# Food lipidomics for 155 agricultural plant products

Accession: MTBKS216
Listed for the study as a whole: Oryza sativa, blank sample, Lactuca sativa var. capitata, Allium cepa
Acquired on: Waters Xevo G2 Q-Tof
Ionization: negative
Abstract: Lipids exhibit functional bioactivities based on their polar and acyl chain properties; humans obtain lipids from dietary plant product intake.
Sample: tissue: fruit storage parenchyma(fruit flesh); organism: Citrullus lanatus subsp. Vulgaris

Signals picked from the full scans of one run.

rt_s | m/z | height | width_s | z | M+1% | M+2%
3 | 137.006 | 2.8e2 | 2 | - | - | -
3 | 255.818 | 2.4e2 | 2 | - | - | -
4 | 206.977 | 2.6e2 | 3 | - | - | -
4 | 160.839 | 5.0e2 | 3 | - | - | -
4 | 195.814 | 4.4e2 | 2 | - | - | -
5 | 180.843 | 4.8e2 | 1 | - | - | -
5 | 121.039 | 4.5e2 | 2 | - | - | -
5 | 224.827 | 2.4e2 | 3 | - | - | -
5 | 206.974 | 3.1e2 | 4 | - | - | -
5 | 241.900 | 1.7e2 | 2 | - | - | -
5 | 148.052 | 3.0e2 | 1 | - | - | -
5 | 125.872 | 1.9e2 | 2 | - | - | -
6 | 182.918 | 3.1e2 | 2 | - | - | -
6 | 216.879 | 3.0e2 | 2 | - | - | -
6 | 107.025 | 1.8e2 | 2 | - | - | -
6 | 162.842 | 5.1e2 | 2 | - | - | -
6 | 127.871 | 2.3e2 | 2 | - | - | -
6 | 256.958 | 2.1e2 | 2 | - | - | -
6 | 134.039 | 3.7e2 | 2 | - | - | -
6 | 255.819 | 2.0e2 | 2 | - | - | -
7 | 214.883 | 4.7e2 | 7 | - | - | -
7 | 210.949 | 4.6e2 | 5 | - | - | -
7 | 144.882 | 2.1e2 | 1 | - | - | -
7 | 197.807 | 3.8e2 | 2 | - | - | -
7 | 199.806 | 2.0e2 | 1 | - | - | -
7 | 133.041 | 1.6e2 | 2 | - | - | -
7 | 143.865 | 3.6e2 | 3 | - | - | -
7 | 146.936 | 1.5e2 | 2 | - | - | -
8 | 191.857 | 2.2e2 | 2 | - | - | -
8 | 124.891 | 1.5e2 | 2 | - | - | -
8 | 134.868 | 4.6e2 | 2 | - | - | -
8 | 180.924 | 4.3e2 | 4 | - | - | -
8 | 305.944 | 3.0e2 | 1 | - | - | -
9 | 195.912 | 3.3e2 | 3 | - | - | -
9 | 144.880 | 2.2e2 | 1 | - | - | -
9 | 132.870 | 2.8e2 | 5 | - | - | -
9 | 122.894 | 3.2e2 | 4 | - | - | -
9 | 221.843 | 3.0e2 | 2 | - | - | -
9 | 322.715 | 2.5e2 | 3 | - | - | -
9 | 320.718 | 2.0e2 | 8 | - | - | -
10 | 243.902 | 3.1e2 | 3 | - | - | -
10 | 134.864 | 3.3e2 | 4 | - | - | -
10 | 255.826 | 2.4e2 | 3 | - | - | -
10 | 256.953 | 1.9e2 | 2 | - | - | -
10 | 206.972 | 5.5e2 | 3 | - | - | -
10 | 164.835 | 4.1e2 | 2 | - | - | -
10 | 149.909 | 2.4e2 | 1 | - | - | -
10 | 341.050 | 2.1e2 | 2 | - | - | -
11 | 216.880 | 2.8e2 | 5 | - | - | -
11 | 271.013 | 1.5e2 | 3 | - | - | -
11 | 121.040 | 2.8e2 | 2 | - | - | -
12 | 199.804 | 3.5e2 | 2 | - | - | -
12 | 324.711 | 2.8e2 | 2 | - | - | -
12 | 170.869 | 2.6e2 | 1 | - | - | -
12 | 102.946 | 1.6e2 | 2 | - | - | -
12 | 144.885 | 3.0e2 | 1 | - | - | -
13 | 178.980 | 2.3e2 | 5 | - | - | -
13 | 136.052 | 1.8e2 | 11 | - | - | -
13 | 182.921 | 5.1e2 | 8 | - | - | -
13 | 134.040 | 4.6e2 | 2 | - | - | -
13 | 178.975 | 4.1e2 | 9 | - | - | -
13 | 253.003 | 2.2e2 | 2 | - | - | -
14 | 410.095 | 3.6e2 | 7 | - | - | -
14 | 425.143 | 3.0e2 | 7 | - | - | -
14 | 122.033 | 1.8e2 | 7 | - | - | -
16 | 383.069 | 2.8e2 | 9 | - | - | -
16 | 147.045 | 2.6e2 | 8 | - | - | -
18 | 148.049 | 3.8e2 | 9 | - | - | -
18 | 117.020 | 3.7e2 | 10 | - | - | -
20 | 206.975 | 5.0e2 | 9 | - | - | -
20 | 406.109 | 4.4e2 | 8 | - | - | -
20 | 180.922 | 3.3e2 | 8 | - | - | -
20 | 134.992 | 1.8e2 | 8 | - | - | -
21 | 206.972 | 3.4e2 | 4 | - | - | -
22 | 171.105 | 4.4e2 | 5 | - | - | -
22 | 143.866 | 3.6e2 | 4 | - | - | -
22 | 324.709 | 1.7e2 | 4 | - | - | -
22 | 144.879 | 1.6e2 | 2 | - | - | -
23 | 195.813 | 2.4e2 | 2 | - | - | -
23 | 322.712 | 2.3e2 | 4 | - | - | -
23 | 195.906 | 2.9e2 | 2 | - | - | -
23 | 170.885 | 2.4e2 | 2 | - | - | -
24 | 107.026 | 2.8e2 | 2 | - | - | -
24 | 122.899 | 2.7e2 | 2 | - | - | -
24 | 305.922 | 2.5e2 | 1 | - | - | -
24 | 144.883 | 2.0e2 | 4 | - | - | -
24 | 134.036 | 1.6e2 | 2 | - | - | -
24 | 189.859 | 4.9e2 | 2 | - | - | -
24 | 206.974 | 5.4e2 | 2 | - | - | -
25 | 320.717 | 3.4e2 | 2 | - | - | -
25 | 148.052 | 2.6e2 | 2 | - | - | -
25 | 136.864 | 2.5e2 | 2 | - | - | -
25 | 121.040 | 2.2e2 | 3 | - | - | -
25 | 123.056 | 2.4e2 | 4 | - | - | -
25 | 171.106 | 2.0e2 | 2 | - | - | -
25 | 241.904 | 1.8e2 | 2 | - | - | -
25 | 142.879 | 1.8e2 | 2 | - | - | -
25 | 107.023 | 1.7e2 | 6 | - | - | -
26 | 189.856 | 5.3e2 | 3 | - | - | -
26 | 210.948 | 4.3e2 | 5 | - | - | -
26 | 195.904 | 3.9e2 | 2 | - | - | -
26 | 146.937 | 3.3e2 | 4 | - | - | -
26 | 109.044 | 2.9e2 | 3 | - | - | -
26 | 102.950 | 2.7e2 | 3 | - | - | -
26 | 324.714 | 2.4e2 | 1 | - | - | -
26 | 130.042 | 1.9e2 | 2 | - | - | -
27 | 243.895 | 3.0e2 | 4 | - | - | -
27 | 137.009 | 2.7e2 | 3 | - | - | -
27 | 136.861 | 4.5e2 | 1 | - | - | -
27 | 216.877 | 2.6e2 | 2 | - | - | -
27 | 178.975 | 2.6e2 | 2 | - | - | -
27 | 136.049 | 2.0e2 | 2 | - | - | -
27 | 170.886 | 3.3e2 | 1 | - | - | -
27 | 195.907 | 2.6e2 | 3 | - | - | -
27 | 341.049 | 2.6e2 | 2 | - | - | -
27 | 182.955 | 2.3e2 | 2 | - | - | -
27 | 122.894 | 2.2e2 | 2 | - | - | -
28 | 199.805 | 2.2e2 | 3 | - | - | -
28 | 134.037 | 2.2e2 | 3 | - | - | -
28 | 137.011 | 1.8e2 | 4 | - | - | -
29 | 243.900 | 2.9e2 | 5 | - | - | -
29 | 195.906 | 2.6e2 | 4 | - | - | -
29 | 136.863 | 2.4e2 | 3 | - | - | -
29 | 148.052 | 1.7e2 | 2 | - | - | -
30 | 136.057 | 1.9e2 | 1 | - | - | -
30 | 148.046 | 2.0e2 | 3 | - | - | -
30 | 142.883 | 1.6e2 | 2 | - | - | -
30 | 195.809 | 4.1e2 | 4 | - | - | -
30 | 255.825 | 2.5e2 | 5 | - | - | -
30 | 299.006 | 2.3e2 | 3 | - | - | -
30 | 144.884 | 3.4e2 | 2 | - | - | -
30 | 170.881 | 3.1e2 | 2 | - | - | -
30 | 223.837 | 2.0e2 | 4 | - | - | -
31 | 189.856 | 3.7e2 | 2 | - | - | -
31 | 221.843 | 4.8e2 | 7 | - | - | -
31 | 256.958 | 1.9e2 | 2 | - | - | -
31 | 305.938 | 1.6e2 | 3 | - | - | -
32 | 195.813 | 4.8e2 | 4 | - | - | -
32 | 189.860 | 4.4e2 | 5 | - | - | -
32 | 261.893 | 2.4e2 | 4 | - | - | -
32 | 180.927 | 3.6e2 | 2 | - | - | -
32 | 214.881 | 3.6e2 | 3 | - | - | -
32 | 134.035 | 1.8e2 | 4 | - | - | -
32 | 320.720 | 3.1e2 | 3 | - | - | -
32 | 182.922 | 3.0e2 | 4 | - | - | -
32 | 324.710 | 2.0e2 | 3 | - | - | -
33 | 164.837 | 4.4e2 | 1 | - | - | -
33 | 197.803 | 3.1e2 | 2 | - | - | -
33 | 252.999 | 2.3e2 | 3 | - | - | -
33 | 137.006 | 2.2e2 | 3 | - | - | -
33 | 134.989 | 1.6e2 | 3 | - | - | -
34 | 178.974 | 3.0e2 | 2 | - | - | -
34 | 184.951 | 1.7e2 | 2 | - | - | -
34 | 206.974 | 3.7e2 | 6 | - | - | -
34 | 216.876 | 2.5e2 | 4 | - | - | -
34 | 162.841 | 4.6e2 | 2 | - | - | -
34 | 199.803 | 3.8e2 | 1 | - | - | -
34 | 243.898 | 2.5e2 | 3 | - | - | -
34 | 157.051 | 1.8e2 | 2 | - | - | -
34 | 146.940 | 1.7e2 | 3 | - | - | -
34 | 109.037 | 5.5e2 | 4 | - | - | -
34 | 164.835 | 1.8e2 | 2 | - | - | -
35 | 210.949 | 4.9e2 | 5 | - | - | -
35 | 180.923 | 3.1e2 | 2 | - | - | -
35 | 341.042 | 2.2e2 | 2 | - | - | -
35 | 121.042 | 1.9e2 | 2 | - | - | -
35 | 122.898 | 1.9e2 | 2 | - | - | -
35 | 146.969 | 1.7e2 | 3 | - | - | -
35 | 106.041 | 1.6e2 | 6 | - | - | -
36 | 124.889 | 3.1e2 | 2 | - | - | -
36 | 122.896 | 2.6e2 | 5 | - | - | -
36 | 195.906 | 2.6e2 | 3 | - | - | -
36 | 303.937 | 2.0e2 | 2 | - | - | -
36 | 257.818 | 4.2e2 | 1 | - | - | -
36 | 216.880 | 3.7e2 | 3 | - | - | -
36 | 256.957 | 2.4e2 | 2 | - | - | -
36 | 148.053 | 1.8e2 | 1 | - | - | -
36 | 137.010 | 2.1e2 | 5 | - | - | -
37 | 134.865 | 3.4e2 | 1 | - | - | -
37 | 320.716 | 2.6e2 | 4 | - | - | -
37 | 214.881 | 5.2e2 | 3 | - | - | -
37 | 124.050 | 2.8e2 | 1 | - | - | -
37 | 257.824 | 2.5e2 | 2 | - | - | -
37 | 170.885 | 1.9e2 | 1 | - | - | -
37 | 195.809 | 5.5e2 | 3 | - | - | -
37 | 261.894 | 2.0e2 | 6 | - | - | -
38 | 178.976 | 2.5e2 | 3 | - | - | -
38 | 243.896 | 3.5e2 | 5 | - | - | -
38 | 253.000 | 2.7e2 | 2 | - | - | -
38 | 206.973 | 3.8e2 | 3 | - | - | -
38 | 195.902 | 2.3e2 | 3 | - | - | -
39 | 295.043 | 1.6e2 | 2 | - | - | -
39 | 143.869 | 3.1e2 | 3 | - | - | -
39 | 164.836 | 1.6e2 | 2 | - | - | -
40 | 216.876 | 3.5e2 | 5 | - | - | -
40 | 142.881 | 4.6e2 | 3 | - | - | -
40 | 298.998 | 1.8e2 | 4 | - | - | -
40 | 210.953 | 3.9e2 | 2 | - | - | -
40 | 195.906 | 2.6e2 | 3 | - | - | -
40 | 122.892 | 1.7e2 | 3 | - | - | -
